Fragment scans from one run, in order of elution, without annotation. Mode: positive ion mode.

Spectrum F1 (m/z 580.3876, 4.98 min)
large [above 25% of base peak]: 301.1408; 302.1450 | small [below 25%]: 119.0851; 177.0909; 184.0715; 235.2144; 295.2230; 301.1674; 413.2952; 413.3145; 429.2818; 429.3083; 562.4011; 562.4222; 563.3774

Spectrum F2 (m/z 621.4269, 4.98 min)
large [above 25% of base peak]: 453.1208; 509.1841; 565.2440 | small [below 25%]: 215.1418; 223.0508; 271.2046; 279.1159; 335.1736; 377.0913; 397.0614; 433.1549; 535.2356; 621.4247

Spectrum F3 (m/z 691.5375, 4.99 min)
large [above 25% of base peak]: 301.1396; 413.2642; 691.5369 | small [below 25%]: 184.0736

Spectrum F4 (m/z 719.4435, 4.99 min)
large [above 25% of base peak]: 301.1395; 441.2974; 719.4465 | small [below 25%]: 465.3399; 604.5346

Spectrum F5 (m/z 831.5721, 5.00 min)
large [above 25% of base peak]: 413.2630; 441.2969; 831.5711

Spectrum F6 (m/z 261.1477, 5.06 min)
large [above 25% of base peak]: 98.9761; 99.9809; 140.0023; 158.9957; 159.0351; 160.0367; 200.0554; 201.0611 | small [below 25%]: 54.9935; 125.0974; 141.0000; 141.0136; 201.0142; 220.0565

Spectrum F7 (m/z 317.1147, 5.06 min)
large [above 25% of base peak]: 317.1161 | small [below 25%]: 88.1110; 98.9744; 128.9508; 190.9153; 256.9626; 259.1581; 264.2348; 275.1501; 275.1712; 299.2235

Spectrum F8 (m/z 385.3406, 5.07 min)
large [above 25% of base peak]: 385.3434 | small [below 25%]: 59.0632; 67.0577; 72.0845; 109.0574; 123.1155; 145.1088; 159.1132; 173.1250; 187.1420; 227.1837; 303.1316; 303.1501; 311.3224; 322.9467; 326.1785; 327.2143; 341.1306; 367.3275; 367.3465; 368.3498; 368.3788

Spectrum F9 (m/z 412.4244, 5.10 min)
large [above 25% of base peak]: 395.3907; 412.4214 | small [below 25%]: 59.0629; 102.1245; 119.0818; 149.1313; 156.1362; 297.2861; 324.3177; 324.3289; 338.3304; 395.4213

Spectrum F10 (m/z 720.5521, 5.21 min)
large [above 25% of base peak]: 523.4707; 605.5459; 703.4528; 720.5566 | small [below 25%]: 184.0722; 219.1749; 220.1759; 285.2413; 313.1465; 313.2737; 441.2967; 442.2980; 541.4823; 703.5284; 703.5483

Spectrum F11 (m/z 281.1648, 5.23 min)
large [above 25% of base peak]: 149.0226; 150.0268; 151.0285; 281.1656 | small [below 25%]: 122.0322; 206.0908; 207.0910

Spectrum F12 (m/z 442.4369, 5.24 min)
large [above 25% of base peak]: 59.0633; 442.4402 | small [below 25%]: 88.1121; 425.3622; 425.3797; 425.4204; 440.8929

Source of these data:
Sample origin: Mus musculus
Treatment: high-fat diet plus streptozotocin
Time: 24 weeks of age
Strain: C57BL/6
Material: sciatic nerve
Project: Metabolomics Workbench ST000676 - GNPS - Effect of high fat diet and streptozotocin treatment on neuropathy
